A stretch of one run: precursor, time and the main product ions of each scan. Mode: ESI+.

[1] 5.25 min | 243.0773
m/z	abundance
152.0610	192
153.0692	276
154.0728	39
209.0589	1000
210.0617	164

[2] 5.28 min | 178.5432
m/z	abundance
88.9922	73
105.0342	120
152.0615	1000
153.0696	702
154.0733	72

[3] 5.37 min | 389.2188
m/z	abundance
105.0693	27
297.4833	50
327.5007	23
389.2191	1000

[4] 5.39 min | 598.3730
m/z	abundance
119.0859	214
184.1697	187
190.1071	83
230.1363	120
324.1775	123
364.2082	106
458.2520	144
498.2836	223
499.2908	121
598.3753	1000

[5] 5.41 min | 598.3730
m/z	abundance
119.0841	194
128.1088	70
184.1686	211
230.1348	106
364.2101	145
382.2216	125
458.2524	190
498.2859	326
499.2906	93
598.3730	1000

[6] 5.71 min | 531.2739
m/z	abundance
119.0856	1000
120.0890	97
133.0647	151
135.0804	63
263.1266	105

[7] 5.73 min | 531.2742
m/z	abundance
119.0856	1000
120.0884	104
133.0645	140
135.0799	62
263.1261	78

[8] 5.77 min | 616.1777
m/z	abundance
477.9880	9
498.1476	9
540.0057	19
555.1690	16
557.1631	283
558.1653	107
559.1694	18
614.1834	74
616.1771	1000

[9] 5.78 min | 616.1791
m/z	abundance
437.1952	12
498.1474	13
540.0062	17
555.1673	25
557.1047	14
557.1641	258
558.1661	100
559.1719	21
614.1804	65
616.1774	1000

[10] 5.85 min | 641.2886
m/z	abundance
119.0854	520
166.0380	220
175.0442	347
233.0746	714
242.0792	202
300.1118	1000
367.1475	599
434.1839	190
434.6876	136
437.1939	277

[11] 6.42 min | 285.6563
m/z	abundance
104.1083	614
124.9996	361
131.0016	292
154.9426	368
172.9507	324
184.0726	1000
190.9611	341
198.9672	306
216.9784	440
228.9783	344

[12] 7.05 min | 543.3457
m/z	abundance
86.0983	42
104.1077	303
146.9816	189
341.3048	189
342.3049	36
487.2798	1000
488.2811	160

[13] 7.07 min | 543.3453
m/z	abundance
86.0988	68
104.1074	416
146.9815	220
184.0724	57
341.3036	245
443.2571	40
487.2793	1000
488.2823	167

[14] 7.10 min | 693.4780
m/z	abundance
184.0715	189
288.9218	18
341.3088	15
511.3558	14
513.3471	16
690.3998	15
693.4766	1000

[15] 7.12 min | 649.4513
m/z	abundance
89.0646	9
184.0722	246
185.0716	14
646.3925	13
647.2019	9
647.6894	9
649.4499	1000

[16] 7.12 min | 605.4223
m/z	abundance
104.1087	12
184.0727	130
185.0764	12
341.3053	8
342.3083	8
465.3547	7
487.2706	12
546.3466	11
605.4230	1000

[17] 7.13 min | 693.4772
m/z	abundance
104.1090	49
184.0726	1000
185.0760	59
341.3038	75
693.4775	879

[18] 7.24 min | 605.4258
m/z	abundance
104.1059	35
184.0711	424
270.3181	53
342.3003	38
605.4227	1000

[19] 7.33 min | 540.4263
m/z	abundance
102.0916	87
123.1166	207
184.0721	446
283.2618	317
284.2662	72
340.3197	1000
341.3236	259
366.3352	54
538.3826	103
540.4277	179

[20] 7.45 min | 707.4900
m/z	abundance
86.0969	9
184.0718	100
185.0739	10
341.3005	11
707.4917	1000

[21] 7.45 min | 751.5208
m/z	abundance
91.0560	29
146.9828	46
184.0700	262
361.2712	36
385.2716	56
398.2482	34
570.5256	31
694.5113	30
749.4320	25
751.5179	1000

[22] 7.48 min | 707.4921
m/z	abundance
184.0711	637
185.0770	56
341.3039	50
398.2476	36
707.4918	1000

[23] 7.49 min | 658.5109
m/z	abundance
89.0620	350
133.0860	561
177.1108	564
184.0728	1000
459.2821	687
656.3851	286
658.5136	320

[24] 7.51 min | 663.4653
m/z	abundance
184.0717	185
477.3544	36
481.3525	27
663.4667	1000

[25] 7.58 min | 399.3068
m/z	abundance
163.0142	9
175.0146	28
231.0802	15
331.2126	21
337.2008	10
339.2172	9
357.2265	10
399.3075	1000

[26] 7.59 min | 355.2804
m/z	abundance
335.1874	112
355.2809	1000

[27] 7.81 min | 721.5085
m/z	abundance
184.0727	1000
185.0770	41
279.2672	31
361.2711	159
519.2655	46
542.4897	52
666.4861	41
681.4767	34
721.5089	921

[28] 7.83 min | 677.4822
m/z	abundance
184.0714	170
185.0729	13
367.1908	10
677.4813	1000

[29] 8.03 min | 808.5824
m/z	abundance
146.9811	127
184.0720	1000
185.0744	41
625.5154	59
626.5247	32
627.5336	81
749.5084	71
750.5106	38
808.5839	113

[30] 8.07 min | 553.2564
m/z	abundance
119.0837	22
337.2036	37
339.2179	32
419.1844	52
420.1876	16
506.3578	29
550.6320	27
553.2546	1000

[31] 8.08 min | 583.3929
m/z	abundance
184.0732	62
558.0103	60
583.3923	1000

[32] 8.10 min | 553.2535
m/z	abundance
337.2061	114
339.2224	62
419.1833	64
504.3467	48
506.3657	131
550.6332	45
551.6262	43
553.2554	1000

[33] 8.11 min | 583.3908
m/z	abundance
184.0733	96
519.2591	70
520.2672	46
558.0147	100
583.3915	1000

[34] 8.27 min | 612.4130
m/z	abundance
146.9841	22
184.0705	28
612.4133	1000

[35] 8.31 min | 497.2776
m/z	abundance
158.9637	22
385.1497	29
441.2152	242
442.2159	62
494.5649	208
495.3189	22
495.5688	146
497.2780	1000

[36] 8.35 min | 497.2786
m/z	abundance
90.9781	105
158.9644	64
226.9496	53
441.2172	245
442.2261	38
494.5655	643
495.5653	259
497.2807	1000

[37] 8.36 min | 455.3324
m/z	abundance
455.2453	40
455.2758	54
455.3326	1000

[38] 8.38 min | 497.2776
m/z	abundance
158.9622	117
184.0724	58
226.9486	59
441.2133	318
442.2249	64
494.5636	571
495.5647	226
497.2774	1000

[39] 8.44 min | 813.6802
m/z	abundance
146.9808	169
184.0718	1000
627.5298	111
629.4740	307
630.4767	114
751.5204	90
753.4673	296
754.4698	119
810.5966	170
811.6005	101

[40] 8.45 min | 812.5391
m/z	abundance
146.9808	195
184.0717	1000
627.5314	85
629.4732	184
630.4764	77
753.4662	152
754.4699	77
809.5834	66
810.5964	127
812.5401	117

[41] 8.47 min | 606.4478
m/z	abundance
104.1062	240
184.0713	1000
185.0734	64
301.2095	35
327.2251	109
423.3802	61
588.4352	68
603.4405	111
604.4435	45
606.4481	369

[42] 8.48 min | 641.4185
m/z	abundance
283.2619	24
389.2512	21
638.3907	20
638.4348	25
639.3334	46
639.3911	164
641.4230	1000

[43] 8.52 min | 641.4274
m/z	abundance
117.0902	17
283.2603	27
389.2456	15
639.3893	103
641.4313	1000

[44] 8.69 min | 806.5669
m/z	abundance
146.9811	153
184.0717	1000
185.0746	45
207.9942	42
603.5321	34
625.5124	75
627.5314	50
749.5058	85
751.5231	54
806.5665	52

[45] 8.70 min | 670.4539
m/z	abundance
184.0689	47
283.2618	64
311.2920	180
312.2915	32
668.6272	55
670.4532	1000

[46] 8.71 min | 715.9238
m/z	abundance
126.0547	78
184.0722	1000
185.0730	74
186.0732	90
204.0831	81
264.2669	125
282.2779	48
520.5098	67
575.4950	131
576.5020	54

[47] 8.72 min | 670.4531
m/z	abundance
184.0687	18
226.9490	14
283.2621	83
311.2911	57
312.2973	15
389.2489	12
667.4133	28
668.4215	15
668.6165	36
670.4536	1000

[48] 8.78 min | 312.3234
m/z	abundance
88.0555	24
88.0772	104
312.3231	1000

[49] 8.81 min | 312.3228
m/z	abundance
88.0767	144
312.3224	1000

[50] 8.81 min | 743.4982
m/z	abundance
184.0709	1000
185.0742	36
601.5152	63
602.5237	33
603.5214	32
605.5493	51
743.5015	210

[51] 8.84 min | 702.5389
m/z	abundance
184.0708	1000
226.9484	128
279.2644	55
311.2604	45
339.2860	383
340.2900	80
364.2579	77
699.4756	283
699.9770	132
700.4821	123

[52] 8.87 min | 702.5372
m/z	abundance
184.0709	1000
226.9476	166
339.2852	357
340.2924	123
364.2533	56
561.5283	54
699.4741	503
699.9774	498
700.4698	221
700.9829	61

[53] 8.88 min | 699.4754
m/z	abundance
184.0713	727
226.9489	102
311.2923	337
312.2928	149
313.2741	111
339.2873	450
364.2594	88
561.5193	80
696.6536	110
699.4744	1000

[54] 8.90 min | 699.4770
m/z	abundance
184.0704	333
226.9494	97
311.2921	230
312.2951	49
313.2702	70
339.2847	239
340.2996	36
364.2570	50
696.6459	48
699.4741	1000

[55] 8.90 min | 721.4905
m/z	abundance
148.9954	35
184.0706	1000
185.0747	58
361.2725	161
583.5043	37
681.4684	37
686.4399	46
718.5779	37
719.5680	43
721.4849	309

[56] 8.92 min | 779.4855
m/z	abundance
86.0978	130
146.9805	896
184.0707	1000
577.5129	229
597.4781	131
599.4950	441
721.4708	170
723.4909	456
724.4921	183
779.4889	565

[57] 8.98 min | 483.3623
m/z	abundance
85.0291	44
480.5427	105
481.5485	43
483.3614	1000

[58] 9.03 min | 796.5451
m/z	abundance
146.9798	162
184.0710	1000
185.0743	61
613.4754	218
614.4788	114
737.4700	243
738.4777	89
793.4968	66
794.5316	145
796.5414	248

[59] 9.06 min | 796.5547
m/z	abundance
146.9800	174
184.0704	1000
611.4623	88
613.4742	197
614.4771	82
737.4701	185
793.5005	92
794.5206	145
795.0337	87
796.5444	183

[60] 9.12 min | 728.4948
m/z	abundance
148.9937	33
184.0709	483
337.2725	56
339.2853	228
340.2914	41
362.2684	32
585.5091	32
669.4354	35
726.4939	30
728.4932	1000

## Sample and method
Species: Mus musculus
MS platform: impact
Preparation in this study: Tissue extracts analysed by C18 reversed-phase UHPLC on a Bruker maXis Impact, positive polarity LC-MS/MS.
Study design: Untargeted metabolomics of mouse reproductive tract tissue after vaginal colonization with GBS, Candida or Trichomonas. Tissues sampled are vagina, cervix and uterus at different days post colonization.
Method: C18 RP-UHPLC positive maXis Impact
Treatment: GBS colonization
Material: cervix
Keywords: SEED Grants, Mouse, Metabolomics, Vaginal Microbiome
